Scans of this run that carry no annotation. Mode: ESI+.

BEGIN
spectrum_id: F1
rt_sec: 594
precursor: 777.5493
|| m/z || relative abundance ||
|| 777.5409 || 1000 ||
|| 775.5278 || 554 ||
|| 720.5229 || 181 ||
|| 719.5178 || 167 ||
|| 639.4178 || 156 ||
|| 193.0821 || 148 ||
|| 391.2554 || 131 ||
|| 511.3436 || 131 ||
|| 267.0827 || 124 ||
|| 219.1823 || 114 ||
|| 221.0764 || 114 ||
|| 489.1522 || 113 ||
|| 775.4142 || 113 ||
|| 222.0819 || 112 ||
END

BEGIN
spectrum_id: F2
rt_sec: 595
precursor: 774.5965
|| m/z || relative abundance ||
|| 511.3542 || 1000 ||
|| 219.1725 || 709 ||
|| 512.3556 || 467 ||
|| 774.5920 || 300 ||
|| 607.4933 || 153 ||
|| 203.1424 || 152 ||
|| 717.5299 || 136 ||
|| 221.0760 || 132 ||
|| 455.2912 || 127 ||
|| 556.4193 || 124 ||
|| 719.5193 || 119 ||
|| 555.4196 || 118 ||
|| 293.1837 || 116 ||
|| 553.4005 || 112 ||
END

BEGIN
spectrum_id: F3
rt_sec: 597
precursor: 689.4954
|| m/z || relative abundance ||
|| 689.4927 || 1000 ||
|| 577.3712 || 264 ||
|| 578.3684 || 112 ||
|| 579.3732 || 86 ||
|| 465.2449 || 75 ||
|| 573.1508 || 36 ||
|| 580.1329 || 36 ||
|| 357.1320 || 35 ||
|| 327.2895 || 34 ||
|| 330.2758 || 32 ||
|| 272.1235 || 32 ||
|| 207.1025 || 28 ||
|| 687.5118 || 26 ||
|| 553.3383 || 24 ||
END

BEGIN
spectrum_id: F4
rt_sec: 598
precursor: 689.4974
|| m/z || relative abundance ||
|| 689.4957 || 1000 ||
|| 577.3693 || 446 ||
|| 465.2337 || 164 ||
|| 578.3650 || 117 ||
|| 579.3717 || 79 ||
|| 670.4062 || 54 ||
|| 409.1730 || 51 ||
|| 172.0072 || 46 ||
|| 632.0514 || 44 ||
|| 467.0411 || 42 ||
|| 580.3779 || 41 ||
|| 169.0473 || 40 ||
|| 363.9930 || 39 ||
|| 686.4658 || 39 ||
END

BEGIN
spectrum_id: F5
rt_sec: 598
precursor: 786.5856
|| m/z || relative abundance ||
|| 786.5813 || 1000 ||
|| 784.5728 || 162 ||
|| 784.1170 || 98 ||
|| 742.4996 || 97 ||
|| 149.1370 || 78 ||
|| 477.3248 || 71 ||
|| 564.3380 || 66 ||
|| 674.4540 || 63 ||
|| 784.1694 || 62 ||
|| 675.4881 || 58 ||
|| 562.3288 || 57 ||
|| 783.8724 || 56 ||
|| 184.0688 || 55 ||
|| 276.1401 || 53 ||
END

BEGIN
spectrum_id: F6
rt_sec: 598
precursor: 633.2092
|| m/z || relative abundance ||
|| 466.2228 || 1000 ||
|| 633.2092 || 381 ||
|| 396.1451 || 353 ||
|| 340.0799 || 282 ||
|| 354.0960 || 272 ||
|| 161.0390 || 214 ||
|| 631.3974 || 186 ||
|| 410.1520 || 185 ||
|| 355.1063 || 155 ||
|| 243.1749 || 145 ||
|| 115.9629 || 142 ||
|| 238.1215 || 139 ||
|| 167.9968 || 135 ||
|| 258.8120 || 128 ||
END

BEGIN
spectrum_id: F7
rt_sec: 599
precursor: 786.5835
|| m/z || relative abundance ||
|| 786.5841 || 1000 ||
|| 784.5704 || 234 ||
|| 674.4561 || 172 ||
|| 184.0698 || 115 ||
|| 675.4728 || 97 ||
|| 672.4564 || 89 ||
|| 784.1166 || 76 ||
|| 421.2481 || 61 ||
|| 562.3278 || 55 ||
|| 251.0903 || 50 ||
|| 243.2239 || 48 ||
|| 330.1907 || 48 ||
|| 673.4359 || 48 ||
|| 423.1436 || 44 ||
END

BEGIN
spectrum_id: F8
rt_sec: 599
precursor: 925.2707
|| m/z || relative abundance ||
|| 355.0693 || 1000 ||
|| 371.0973 || 549 ||
|| 356.0668 || 316 ||
|| 359.0241 || 302 ||
|| 281.0488 || 283 ||
|| 429.0983 || 255 ||
|| 372.0963 || 245 ||
|| 285.0052 || 241 ||
|| 223.0617 || 230 ||
|| 431.0866 || 175 ||
|| 299.0616 || 160 ||
|| 342.0174 || 147 ||
|| 341.0145 || 139 ||
|| 357.0722 || 131 ||
END

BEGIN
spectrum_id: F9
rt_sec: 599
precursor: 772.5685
|| m/z || relative abundance ||
|| 772.5676 || 1000 ||
|| 391.2839 || 674 ||
|| 335.2156 || 521 ||
|| 480.3251 || 203 ||
|| 770.4915 || 131 ||
|| 222.1663 || 119 ||
|| 727.3022 || 109 ||
|| 512.3693 || 106 ||
|| 279.1155 || 103 ||
|| 319.0074 || 103 ||
|| 105.0702 || 101 ||
|| 544.9966 || 97 ||
|| 424.2264 || 91 ||
|| 195.0422 || 87 ||
END

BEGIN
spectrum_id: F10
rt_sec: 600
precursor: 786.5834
|| m/z || relative abundance ||
|| 786.5908 || 1000 ||
|| 784.5687 || 230 ||
|| 674.4621 || 136 ||
|| 675.4722 || 44 ||
|| 97.0706 || 40 ||
|| 109.0779 || 35 ||
|| 413.2213 || 31 ||
|| 156.0800 || 30 ||
|| 175.1511 || 29 ||
|| 718.3753 || 29 ||
|| 750.0386 || 29 ||
|| 743.5201 || 29 ||
|| 279.0298 || 28 ||
|| 784.1075 || 27 ||
END

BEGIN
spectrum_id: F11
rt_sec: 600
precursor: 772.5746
|| m/z || relative abundance ||
|| 772.5645 || 1000 ||
|| 335.2196 || 427 ||
|| 391.2813 || 405 ||
|| 575.4255 || 392 ||
|| 194.1263 || 359 ||
|| 519.3596 || 330 ||
|| 336.2269 || 310 ||
|| 166.1101 || 175 ||
|| 689.9767 || 170 ||
|| 753.4617 || 168 ||
|| 349.1688 || 162 ||
|| 378.2460 || 156 ||
|| 520.3655 || 154 ||
|| 717.4985 || 151 ||
END

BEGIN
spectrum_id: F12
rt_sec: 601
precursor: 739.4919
|| m/z || relative abundance ||
|| 739.4967 || 1000 ||
|| 327.0717 || 69 ||
|| 188.9735 || 54 ||
|| 735.4537 || 51 ||
|| 393.2631 || 43 ||
|| 719.5097 || 43 ||
|| 181.0663 || 41 ||
|| 199.0504 || 40 ||
|| 263.0098 || 39 ||
|| 426.1448 || 39 ||
|| 295.1779 || 37 ||
|| 737.5150 || 37 ||
|| 257.2134 || 34 ||
|| 725.7324 || 33 ||
END

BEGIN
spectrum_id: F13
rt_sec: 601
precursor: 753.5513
|| m/z || relative abundance ||
|| 753.5491 || 1000 ||
|| 483.2940 || 234 ||
|| 511.3213 || 226 ||
|| 317.1395 || 110 ||
|| 324.9303 || 104 ||
|| 512.3306 || 92 ||
|| 127.0422 || 89 ||
|| 181.1236 || 85 ||
|| 484.2935 || 85 ||
|| 324.1239 || 84 ||
|| 751.5930 || 82 ||
|| 694.4955 || 80 ||
|| 484.3214 || 76 ||
|| 179.1216 || 75 ||
END

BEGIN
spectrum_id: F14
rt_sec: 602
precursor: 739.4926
|| m/z || relative abundance ||
|| 739.4957 || 1000 ||
|| 652.5298 || 61 ||
|| 188.9810 || 53 ||
|| 392.2626 || 51 ||
|| 325.8849 || 50 ||
|| 279.1372 || 40 ||
|| 251.1395 || 40 ||
|| 391.2722 || 37 ||
|| 568.9843 || 36 ||
|| 701.0152 || 36 ||
|| 453.2231 || 34 ||
|| 483.9940 || 33 ||
|| 305.0790 || 32 ||
|| 199.1527 || 31 ||
END

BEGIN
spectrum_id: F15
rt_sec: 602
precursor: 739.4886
|| m/z || relative abundance ||
|| 739.4841 || 1000 ||
|| 391.2619 || 268 ||
|| 409.2693 || 170 ||
|| 737.5599 || 138 ||
|| 195.0050 || 118 ||
|| 191.1735 || 101 ||
|| 317.2099 || 101 ||
|| 570.2094 || 99 ||
|| 736.5829 || 95 ||
|| 507.2834 || 94 ||
|| 415.0379 || 91 ||
|| 737.4501 || 91 ||
|| 207.1137 || 90 ||
|| 720.5021 || 89 ||
END

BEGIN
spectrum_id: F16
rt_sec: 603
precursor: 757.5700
|| m/z || relative abundance ||
|| 757.5645 || 1000 ||
|| 432.2507 || 96 ||
|| 645.4401 || 81 ||
|| 755.5256 || 64 ||
|| 691.5196 || 58 ||
|| 111.0782 || 54 ||
|| 754.8082 || 51 ||
|| 407.0698 || 50 ||
|| 357.1710 || 48 ||
|| 515.3683 || 48 ||
|| 697.2454 || 46 ||
|| 184.0670 || 46 ||
|| 292.2139 || 46 ||
|| 535.3130 || 44 ||
END

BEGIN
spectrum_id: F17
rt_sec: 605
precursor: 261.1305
|| m/z || relative abundance ||
|| 261.1299 || 1000 ||
|| 210.8854 || 115 ||
|| 206.0895 || 111 ||
|| 220.8658 || 110 ||
|| 184.1020 || 94 ||
|| 186.0507 || 91 ||
|| 246.1345 || 83 ||
|| 203.8829 || 76 ||
|| 259.1820 || 68 ||
|| 178.0959 || 65 ||
|| 219.9658 || 64 ||
|| 237.0209 || 64 ||
END

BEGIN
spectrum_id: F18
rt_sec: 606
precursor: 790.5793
|| m/z || relative abundance ||
|| 790.5842 || 1000 ||
|| 678.4438 || 195 ||
|| 184.0696 || 157 ||
|| 787.5805 || 126 ||
|| 539.2385 || 109 ||
|| 733.5617 || 109 ||
|| 549.3871 || 104 ||
|| 119.0575 || 102 ||
|| 421.2639 || 102 ||
|| 121.1027 || 100 ||
|| 287.1377 || 92 ||
|| 786.5717 || 92 ||
|| 233.0763 || 85 ||
|| 600.4528 || 78 ||
END

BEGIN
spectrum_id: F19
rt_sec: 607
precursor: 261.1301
|| m/z || relative abundance ||
|| 261.1300 || 1000 ||
|| 147.0751 || 103 ||
|| 170.0994 || 102 ||
|| 203.1164 || 93 ||
|| 186.0444 || 88 ||
|| 146.0902 || 36 ||
END

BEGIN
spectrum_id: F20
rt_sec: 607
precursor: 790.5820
|| m/z || relative abundance ||
|| 790.5783 || 1000 ||
|| 678.4603 || 176 ||
|| 787.5930 || 118 ||
|| 184.0648 || 103 ||
|| 679.4565 || 102 ||
|| 261.1214 || 95 ||
|| 255.0581 || 93 ||
|| 288.1573 || 90 ||
|| 287.1393 || 88 ||
|| 530.0104 || 85 ||
|| 408.1980 || 83 ||
|| 187.0297 || 80 ||
|| 465.2336 || 79 ||
|| 723.4973 || 79 ||
END

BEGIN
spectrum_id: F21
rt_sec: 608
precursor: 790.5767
|| m/z || relative abundance ||
|| 790.5827 || 1000 ||
|| 786.5781 || 225 ||
|| 787.5981 || 188 ||
|| 678.4601 || 169 ||
|| 622.0511 || 80 ||
|| 184.0739 || 79 ||
|| 216.0729 || 75 ||
|| 238.0801 || 73 ||
|| 428.2651 || 72 ||
|| 274.3294 || 71 ||
|| 705.3707 || 69 ||
|| 545.0077 || 66 ||
|| 702.4604 || 66 ||
|| 787.0267 || 66 ||
END

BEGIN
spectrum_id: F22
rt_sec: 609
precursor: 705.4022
|| m/z || relative abundance ||
|| 705.4024 || 1000 ||
|| 322.1632 || 136 ||
|| 434.2961 || 71 ||
|| 325.1960 || 67 ||
|| 309.1416 || 66 ||
|| 703.5264 || 58 ||
|| 703.4691 || 57 ||
|| 547.3268 || 52 ||
|| 645.5124 || 52 ||
|| 554.9858 || 50 ||
|| 167.9807 || 48 ||
|| 190.1196 || 47 ||
|| 591.3871 || 47 ||
|| 362.2121 || 46 ||
END

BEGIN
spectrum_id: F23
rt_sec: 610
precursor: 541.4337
|| m/z || relative abundance ||
|| 541.4316 || 1000 ||
|| 401.2738 || 856 ||
|| 261.1274 || 396 ||
|| 402.2952 || 171 ||
|| 219.0622 || 162 ||
|| 259.0114 || 157 ||
|| 539.4028 || 154 ||
|| 260.2345 || 152 ||
|| 162.9821 || 151 ||
|| 224.0701 || 146 ||
|| 282.2824 || 139 ||
|| 539.2835 || 136 ||
|| 415.3029 || 129 ||
|| 173.0087 || 124 ||
END

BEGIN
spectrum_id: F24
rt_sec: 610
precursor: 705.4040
|| m/z || relative abundance ||
|| 705.4046 || 1000 ||
|| 322.1605 || 104 ||
|| 286.1453 || 90 ||
|| 245.1163 || 81 ||
|| 434.2884 || 79 ||
|| 304.1563 || 60 ||
|| 703.5092 || 58 ||
|| 323.1648 || 50 ||
|| 350.1607 || 49 ||
|| 546.4134 || 49 ||
|| 645.5073 || 45 ||
|| 190.1268 || 37 ||
|| 462.2818 || 36 ||
|| 387.2671 || 31 ||
END

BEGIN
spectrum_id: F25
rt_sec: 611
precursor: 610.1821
|| m/z || relative abundance ||
|| 355.0662 || 1000 ||
|| 239.0927 || 659 ||
|| 299.0605 || 587 ||
|| 285.0087 || 482 ||
|| 221.0823 || 468 ||
|| 356.0696 || 402 ||
|| 281.0539 || 375 ||
|| 400.9838 || 314 ||
|| 357.0623 || 287 ||
|| 167.0522 || 284 ||
|| 266.9986 || 199 ||
|| 149.0418 || 181 ||
|| 147.0631 || 178 ||
|| 418.9908 || 168 ||
END

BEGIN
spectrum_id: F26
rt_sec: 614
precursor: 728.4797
|| m/z || relative abundance ||
|| 683.4136 || 1000 ||
|| 726.5217 || 705 ||
|| 579.3481 || 418 ||
|| 605.3775 || 365 ||
|| 684.4355 || 346 ||
|| 685.4284 || 291 ||
|| 557.2810 || 287 ||
|| 453.2234 || 249 ||
|| 353.0966 || 222 ||
|| 559.2719 || 222 ||
|| 480.2375 || 211 ||
|| 646.3736 || 205 ||
|| 411.1974 || 192 ||
|| 328.0761 || 190 ||
END

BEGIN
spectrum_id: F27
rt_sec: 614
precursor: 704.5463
|| m/z || relative abundance ||
|| 350.1594 || 1000 ||
|| 322.1651 || 908 ||
|| 434.2909 || 785 ||
|| 304.1543 || 662 ||
|| 286.1454 || 631 ||
|| 462.2795 || 520 ||
|| 190.1223 || 487 ||
|| 704.5432 || 311 ||
|| 351.1613 || 234 ||
|| 245.1219 || 222 ||
|| 263.1254 || 204 ||
|| 276.1581 || 179 ||
|| 546.4084 || 177 ||
|| 191.1253 || 155 ||
END

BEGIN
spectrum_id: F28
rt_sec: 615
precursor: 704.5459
|| m/z || relative abundance ||
|| 322.1664 || 1000 ||
|| 286.1421 || 820 ||
|| 350.1598 || 799 ||
|| 462.2825 || 727 ||
|| 304.1532 || 622 ||
|| 434.2853 || 501 ||
|| 190.1212 || 464 ||
|| 592.4279 || 328 ||
|| 463.2850 || 283 ||
|| 245.1159 || 274 ||
|| 305.1543 || 262 ||
|| 704.5432 || 262 ||
|| 323.1707 || 257 ||
|| 351.1664 || 234 ||
END

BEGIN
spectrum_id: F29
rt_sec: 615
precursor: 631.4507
|| m/z || relative abundance ||
|| 563.4673 || 1000 ||
|| 564.4689 || 318 ||
|| 622.0362 || 241 ||
|| 629.4518 || 211 ||
|| 299.1440 || 99 ||
|| 157.0745 || 86 ||
|| 333.0081 || 83 ||
|| 132.0283 || 81 ||
|| 433.0622 || 75 ||
|| 239.0515 || 70 ||
|| 590.4415 || 70 ||
|| 521.2325 || 67 ||
|| 115.9614 || 64 ||
|| 117.9589 || 63 ||
END

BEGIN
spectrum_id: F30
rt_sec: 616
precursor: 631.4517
|| m/z || relative abundance ||
|| 563.4635 || 1000 ||
|| 564.4645 || 216 ||
|| 622.0259 || 187 ||
|| 565.4632 || 163 ||
|| 310.1402 || 139 ||
|| 285.0130 || 125 ||
|| 191.1359 || 122 ||
|| 629.4548 || 118 ||
|| 589.4547 || 106 ||
|| 117.9627 || 105 ||
|| 131.0293 || 104 ||
|| 628.5672 || 94 ||
|| 205.0245 || 91 ||
|| 540.0205 || 89 ||
END

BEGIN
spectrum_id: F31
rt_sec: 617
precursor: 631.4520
|| m/z || relative abundance ||
|| 563.4597 || 1000 ||
|| 589.4314 || 494 ||
|| 564.4748 || 430 ||
|| 622.0299 || 389 ||
|| 309.1185 || 324 ||
|| 449.2756 || 253 ||
|| 563.4142 || 222 ||
|| 629.4697 || 221 ||
|| 215.0292 || 217 ||
|| 565.4902 || 213 ||
|| 629.4038 || 206 ||
|| 288.2000 || 204 ||
|| 159.0112 || 186 ||
|| 457.9983 || 179 ||
END

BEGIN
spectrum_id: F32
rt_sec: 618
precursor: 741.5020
|| m/z || relative abundance ||
|| 739.4734 || 1000 ||
|| 170.0874 || 562 ||
|| 724.1273 || 540 ||
|| 198.9228 || 530 ||
|| 121.0989 || 513 ||
|| 547.3916 || 497 ||
|| 739.5876 || 476 ||
|| 164.0041 || 459 ||
|| 589.4752 || 449 ||
|| 581.9021 || 432 ||
|| 456.8197 || 405 ||
|| 446.0720 || 395 ||
|| 173.0772 || 384 ||
|| 604.9694 || 384 ||
END

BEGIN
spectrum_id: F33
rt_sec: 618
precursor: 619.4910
|| m/z || relative abundance ||
|| 540.0073 || 1000 ||
|| 477.9854 || 318 ||
|| 558.0195 || 281 ||
|| 455.9952 || 250 ||
|| 475.9883 || 224 ||
|| 393.9688 || 219 ||
|| 619.4922 || 147 ||
|| 415.9688 || 132 ||
|| 395.9657 || 103 ||
|| 541.0040 || 102 ||
|| 331.9491 || 98 ||
|| 290.9244 || 96 ||
|| 617.4872 || 94 ||
|| 478.9804 || 93 ||
END

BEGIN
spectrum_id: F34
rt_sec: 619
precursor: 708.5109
|| m/z || relative abundance ||
|| 607.3892 || 1000 ||
|| 551.3289 || 987 ||
|| 663.4546 || 690 ||
|| 495.2696 || 565 ||
|| 552.3330 || 347 ||
|| 608.3978 || 334 ||
|| 496.2718 || 231 ||
|| 664.4597 || 197 ||
|| 439.2020 || 155 ||
|| 705.4006 || 130 ||
|| 665.4631 || 116 ||
|| 553.3286 || 111 ||
|| 609.3940 || 92 ||
|| 706.4141 || 77 ||
END

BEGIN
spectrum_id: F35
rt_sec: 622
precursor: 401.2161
|| m/z || relative abundance ||
|| 352.6780 || 1000 ||
|| 353.1816 || 236 ||
|| 353.6763 || 208 ||
|| 355.1871 || 102 ||
|| 354.1744 || 96 ||
|| 344.6668 || 94 ||
|| 324.6512 || 87 ||
|| 325.6544 || 73 ||
|| 246.0942 || 72 ||
|| 250.0677 || 59 ||
|| 340.9548 || 58 ||
|| 345.1483 || 58 ||
|| 257.9616 || 57 ||
|| 350.0005 || 55 ||
END

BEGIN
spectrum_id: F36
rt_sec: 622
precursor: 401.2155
|| m/z || relative abundance ||
|| 324.6518 || 1000 ||
|| 352.6791 || 938 ||
|| 353.6759 || 893 ||
|| 354.1737 || 423 ||
|| 353.1785 || 385 ||
|| 117.9614 || 372 ||
|| 264.0935 || 353 ||
|| 344.6572 || 316 ||
|| 260.0493 || 288 ||
|| 248.0647 || 262 ||
|| 147.1160 || 251 ||
|| 399.2320 || 240 ||
|| 278.0778 || 236 ||
|| 345.6626 || 233 ||
END

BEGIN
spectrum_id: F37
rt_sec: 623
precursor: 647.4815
|| m/z || relative abundance ||
|| 225.0891 || 1000 ||
|| 251.1034 || 803 ||
|| 187.0740 || 482 ||
|| 239.0998 || 409 ||
|| 149.1310 || 397 ||
|| 265.1238 || 378 ||
|| 205.1925 || 363 ||
|| 121.0987 || 312 ||
|| 135.1151 || 276 ||
|| 253.1140 || 237 ||
|| 193.1027 || 234 ||
|| 109.1002 || 215 ||
|| 137.1283 || 209 ||
|| 197.0929 || 203 ||
END

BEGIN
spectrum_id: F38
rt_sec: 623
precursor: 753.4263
|| m/z || relative abundance ||
|| 685.4365 || 1000 ||
|| 686.4293 || 423 ||
|| 687.4391 || 327 ||
|| 551.3214 || 232 ||
|| 173.1260 || 193 ||
|| 295.2375 || 182 ||
|| 386.1815 || 177 ||
|| 217.0332 || 145 ||
|| 243.2109 || 141 ||
|| 710.3782 || 139 ||
|| 332.0200 || 136 ||
|| 582.9679 || 131 ||
|| 607.3699 || 131 ||
|| 147.0773 || 129 ||
END

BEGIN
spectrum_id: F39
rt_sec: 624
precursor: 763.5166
|| m/z || relative abundance ||
|| 101.0697 || 1000 ||
|| 662.2882 || 157 ||
|| 760.5774 || 132 ||
|| 720.4061 || 124 ||
|| 607.3854 || 111 ||
|| 579.1070 || 98 ||
|| 459.0991 || 97 ||
|| 487.3304 || 96 ||
|| 613.0050 || 92 ||
|| 184.0691 || 87 ||
|| 456.9667 || 87 ||
|| 554.2200 || 86 ||
|| 761.5049 || 86 ||
|| 263.0466 || 85 ||
END

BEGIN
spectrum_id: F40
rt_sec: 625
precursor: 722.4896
|| m/z || relative abundance ||
|| 685.4374 || 1000 ||
|| 551.3300 || 140 ||
|| 495.2661 || 120 ||
|| 720.4283 || 105 ||
|| 607.3940 || 95 ||
|| 686.4451 || 66 ||
|| 496.2684 || 56 ||
|| 552.3276 || 54 ||
|| 608.3922 || 52 ||
|| 663.4592 || 42 ||
|| 719.4290 || 41 ||
|| 664.4620 || 32 ||
|| 439.2157 || 31 ||
END

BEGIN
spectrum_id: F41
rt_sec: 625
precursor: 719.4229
|| m/z || relative abundance ||
|| 719.4244 || 1000 ||
|| 607.3915 || 449 ||
|| 551.3331 || 270 ||
|| 495.2672 || 267 ||
|| 552.3454 || 182 ||
|| 663.4450 || 132 ||
|| 717.6661 || 132 ||
|| 567.2140 || 128 ||
|| 636.9717 || 128 ||
|| 608.4206 || 127 ||
|| 189.1616 || 106 ||
|| 437.1926 || 106 ||
|| 439.2054 || 95 ||
|| 653.0054 || 92 ||
END

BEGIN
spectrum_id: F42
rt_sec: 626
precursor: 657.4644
|| m/z || relative abundance ||
|| 589.4802 || 1000 ||
|| 590.4843 || 401 ||
|| 589.5336 || 156 ||
|| 184.9573 || 137 ||
|| 459.2845 || 120 ||
|| 119.0826 || 103 ||
|| 282.2702 || 100 ||
|| 655.9608 || 99 ||
|| 307.2944 || 96 ||
|| 640.0893 || 92 ||
|| 452.9724 || 87 ||
|| 619.3105 || 84 ||
|| 289.0959 || 77 ||
|| 591.4435 || 73 ||
END

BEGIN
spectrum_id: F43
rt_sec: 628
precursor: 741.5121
|| m/z || relative abundance ||
|| 741.5061 || 1000 ||
|| 739.5016 || 56 ||
|| 310.1297 || 55 ||
|| 559.5154 || 53 ||
|| 685.4545 || 51 ||
|| 194.9794 || 46 ||
|| 524.4790 || 45 ||
|| 137.1298 || 43 ||
|| 401.8928 || 42 ||
|| 265.0352 || 39 ||
|| 273.0450 || 39 ||
|| 408.3163 || 39 ||
|| 273.9218 || 38 ||
|| 272.2492 || 36 ||
END

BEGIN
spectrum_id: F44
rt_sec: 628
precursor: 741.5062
|| m/z || relative abundance ||
|| 741.5117 || 1000 ||
|| 221.9188 || 32 ||
|| 169.0796 || 27 ||
|| 494.1959 || 27 ||
|| 290.2228 || 26 ||
|| 612.4849 || 26 ||
|| 739.8027 || 25 ||
|| 132.9876 || 25 ||
|| 477.0158 || 25 ||
|| 738.4941 || 25 ||
|| 739.4774 || 24 ||
|| 587.4130 || 23 ||
|| 411.0076 || 23 ||
|| 698.4979 || 23 ||
END

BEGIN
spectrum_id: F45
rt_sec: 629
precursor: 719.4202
|| m/z || relative abundance ||
|| 719.4165 || 1000 ||
|| 551.3268 || 207 ||
|| 607.3979 || 178 ||
|| 117.9594 || 175 ||
|| 495.2663 || 170 ||
|| 716.5623 || 144 ||
|| 195.0529 || 136 ||
|| 195.0009 || 135 ||
|| 675.9376 || 135 ||
|| 717.4624 || 119 ||
|| 200.8858 || 108 ||
|| 217.9973 || 101 ||
|| 223.0939 || 87 ||
|| 717.7139 || 87 ||
END

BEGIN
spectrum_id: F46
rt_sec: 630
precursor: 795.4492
|| m/z || relative abundance ||
|| 795.4526 || 1000 ||
|| 793.4805 || 238 ||
|| 379.2508 || 174 ||
|| 308.1305 || 127 ||
|| 734.4196 || 113 ||
|| 793.6008 || 113 ||
|| 750.5153 || 112 ||
|| 293.1690 || 101 ||
|| 476.3638 || 98 ||
|| 405.0983 || 93 ||
|| 705.3389 || 92 ||
|| 792.6025 || 92 ||
|| 591.0464 || 90 ||
|| 695.3683 || 88 ||
END

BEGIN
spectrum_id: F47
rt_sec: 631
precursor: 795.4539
|| m/z || relative abundance ||
|| 795.4562 || 1000 ||
|| 793.4952 || 133 ||
|| 755.5162 || 120 ||
|| 793.4197 || 112 ||
|| 784.8528 || 100 ||
|| 486.3582 || 90 ||
|| 335.2010 || 82 ||
|| 733.8683 || 72 ||
|| 559.5245 || 66 ||
|| 256.9982 || 65 ||
|| 311.2515 || 63 ||
|| 709.3534 || 63 ||
|| 522.0076 || 60 ||
|| 172.0566 || 58 ||
END

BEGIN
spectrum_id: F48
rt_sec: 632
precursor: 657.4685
|| m/z || relative abundance ||
|| 589.4703 || 1000 ||
|| 590.4737 || 236 ||
|| 349.1726 || 219 ||
|| 479.0064 || 217 ||
|| 530.2581 || 150 ||
|| 233.1086 || 144 ||
|| 655.5272 || 138 ||
|| 313.2663 || 134 ||
|| 321.2459 || 131 ||
|| 583.2960 || 131 ||
|| 635.0029 || 127 ||
|| 456.2292 || 123 ||
|| 492.2999 || 121 ||
|| 582.2239 || 121 ||
END

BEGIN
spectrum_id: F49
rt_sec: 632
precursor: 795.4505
|| m/z || relative abundance ||
|| 795.4543 || 1000 ||
|| 793.4971 || 204 ||
|| 688.4690 || 155 ||
|| 259.2449 || 138 ||
|| 687.4695 || 119 ||
|| 221.0824 || 101 ||
|| 322.9628 || 91 ||
|| 342.0135 || 91 ||
|| 134.9743 || 90 ||
|| 733.5375 || 84 ||
|| 739.0001 || 80 ||
|| 551.3342 || 79 ||
|| 729.5402 || 79 ||
|| 711.4469 || 78 ||
END

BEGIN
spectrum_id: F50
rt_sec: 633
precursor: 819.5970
|| m/z || relative abundance ||
|| 819.6028 || 1000 ||
|| 817.5806 || 412 ||
|| 707.4653 || 318 ||
|| 685.4290 || 197 ||
|| 814.5146 || 134 ||
|| 369.1329 || 129 ||
|| 325.1510 || 128 ||
|| 252.8565 || 123 ||
|| 762.5926 || 120 ||
|| 773.6026 || 113 ||
|| 705.4336 || 112 ||
|| 583.0382 || 109 ||
|| 484.2887 || 104 ||
|| 498.3285 || 102 ||
END

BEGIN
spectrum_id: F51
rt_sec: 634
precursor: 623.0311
|| m/z || relative abundance ||
|| 540.0034 || 1000 ||
|| 623.0244 || 910 ||
|| 477.9842 || 329 ||
|| 558.0147 || 266 ||
|| 455.9868 || 245 ||
|| 415.9700 || 242 ||
|| 393.9721 || 235 ||
|| 331.9478 || 191 ||
|| 541.0062 || 177 ||
|| 413.9743 || 145 ||
|| 475.9963 || 130 ||
|| 351.9593 || 129 ||
|| 457.9879 || 125 ||
|| 125.9895 || 111 ||
END

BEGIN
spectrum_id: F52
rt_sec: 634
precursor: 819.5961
|| m/z || relative abundance ||
|| 819.5923 || 1000 ||
|| 707.4700 || 329 ||
|| 817.5781 || 277 ||
|| 267.1216 || 123 ||
|| 115.9557 || 111 ||
|| 229.0405 || 109 ||
|| 815.5620 || 109 ||
|| 202.1140 || 108 ||
|| 773.4707 || 108 ||
|| 294.9167 || 107 ||
|| 595.3763 || 97 ||
|| 369.1405 || 94 ||
|| 652.4259 || 94 ||
|| 686.4499 || 89 ||
END

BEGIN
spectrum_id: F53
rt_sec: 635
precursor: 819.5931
|| m/z || relative abundance ||
|| 819.5983 || 1000 ||
|| 817.5823 || 311 ||
|| 434.9642 || 134 ||
|| 223.9448 || 113 ||
|| 705.4327 || 110 ||
|| 585.4697 || 107 ||
|| 453.4555 || 104 ||
|| 201.1642 || 96 ||
|| 184.9844 || 88 ||
|| 598.2991 || 86 ||
|| 267.0160 || 85 ||
|| 591.9510 || 83 ||
|| 561.5178 || 82 ||
|| 585.2946 || 81 ||
END

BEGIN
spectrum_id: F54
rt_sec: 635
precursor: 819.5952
|| m/z || relative abundance ||
|| 819.5982 || 1000 ||
|| 707.4728 || 185 ||
|| 817.6223 || 170 ||
|| 817.5693 || 161 ||
|| 219.1284 || 141 ||
|| 604.4255 || 137 ||
|| 173.1694 || 128 ||
|| 390.1912 || 111 ||
|| 277.1422 || 110 ||
|| 552.3746 || 110 ||
|| 491.1943 || 105 ||
|| 429.9911 || 103 ||
|| 173.0504 || 98 ||
|| 106.0766 || 97 ||
END

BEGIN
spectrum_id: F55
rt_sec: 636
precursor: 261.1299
|| m/z || relative abundance ||
|| 261.1320 || 1000 ||
|| 193.0462 || 162 ||
|| 115.9649 || 113 ||
|| 243.9013 || 92 ||
END

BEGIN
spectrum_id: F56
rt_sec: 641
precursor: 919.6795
|| m/z || relative abundance ||
|| 919.6722 || 1000 ||
|| 488.1904 || 90 ||
|| 578.0201 || 84 ||
|| 124.0533 || 79 ||
|| 435.2663 || 73 ||
|| 147.0073 || 65 ||
|| 781.9653 || 58 ||
|| 234.9748 || 57 ||
|| 333.1413 || 55 ||
|| 556.3353 || 53 ||
|| 916.1662 || 51 ||
|| 308.2567 || 50 ||
|| 226.9507 || 49 ||
|| 504.2622 || 48 ||
END

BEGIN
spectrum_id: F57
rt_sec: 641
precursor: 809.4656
|| m/z || relative abundance ||
|| 809.4572 || 1000 ||
|| 685.4406 || 170 ||
|| 807.1613 || 159 ||
|| 393.1892 || 157 ||
|| 131.0328 || 156 ||
|| 337.9759 || 156 ||
|| 387.0010 || 134 ||
|| 217.0617 || 129 ||
|| 771.0454 || 121 ||
|| 132.9865 || 113 ||
|| 805.3550 || 113 ||
|| 751.5403 || 112 ||
|| 448.3434 || 109 ||
|| 638.9805 || 99 ||
END

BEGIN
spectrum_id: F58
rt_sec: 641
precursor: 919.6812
|| m/z || relative abundance ||
|| 919.6740 || 1000 ||
|| 311.1088 || 124 ||
|| 917.6758 || 117 ||
|| 130.0128 || 100 ||
|| 319.1957 || 89 ||
|| 371.8039 || 89 ||
|| 312.1179 || 84 ||
|| 309.0872 || 69 ||
|| 291.0612 || 66 ||
|| 332.8169 || 60 ||
|| 158.9629 || 59 ||
|| 747.4778 || 59 ||
|| 851.0538 || 59 ||
|| 504.2649 || 58 ||
END

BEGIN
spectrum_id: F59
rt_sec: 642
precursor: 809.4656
|| m/z || relative abundance ||
|| 809.4712 || 1000 ||
|| 644.9941 || 138 ||
|| 605.2613 || 97 ||
|| 118.9597 || 94 ||
|| 669.4163 || 80 ||
|| 324.9229 || 71 ||
|| 241.0924 || 68 ||
|| 691.0267 || 67 ||
|| 795.0319 || 62 ||
|| 532.0193 || 59 ||
|| 464.1928 || 58 ||
|| 738.4781 || 56 ||
|| 649.2978 || 55 ||
|| 764.5515 || 54 ||
END

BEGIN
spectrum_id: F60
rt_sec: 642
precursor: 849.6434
|| m/z || relative abundance ||
|| 849.6451 || 1000 ||
|| 298.0813 || 246 ||
|| 226.9518 || 240 ||
|| 173.0768 || 188 ||
|| 381.0966 || 178 ||
|| 226.0695 || 163 ||
|| 213.9787 || 140 ||
|| 487.9483 || 140 ||
|| 824.9971 || 140 ||
|| 632.0476 || 138 ||
|| 549.0828 || 136 ||
|| 659.5028 || 128 ||
|| 362.2724 || 126 ||
|| 779.5142 || 116 ||
END

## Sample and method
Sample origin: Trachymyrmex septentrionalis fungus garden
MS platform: maXis
Preparation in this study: Fungus garden extracted with DCM:MeOH 2:1; UPLC on Kinetex 1.7 um C18 column (50x2.1 mm) with maXis Q-TOF (Bruker) ESI MS/MS.
Method: C18 UHPLC, maXis Q-TOF ESI
Material: fungus garden
Extract: DCM:MeOH 2:1
Data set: 20180213 NSF FGA metadata MassIVE
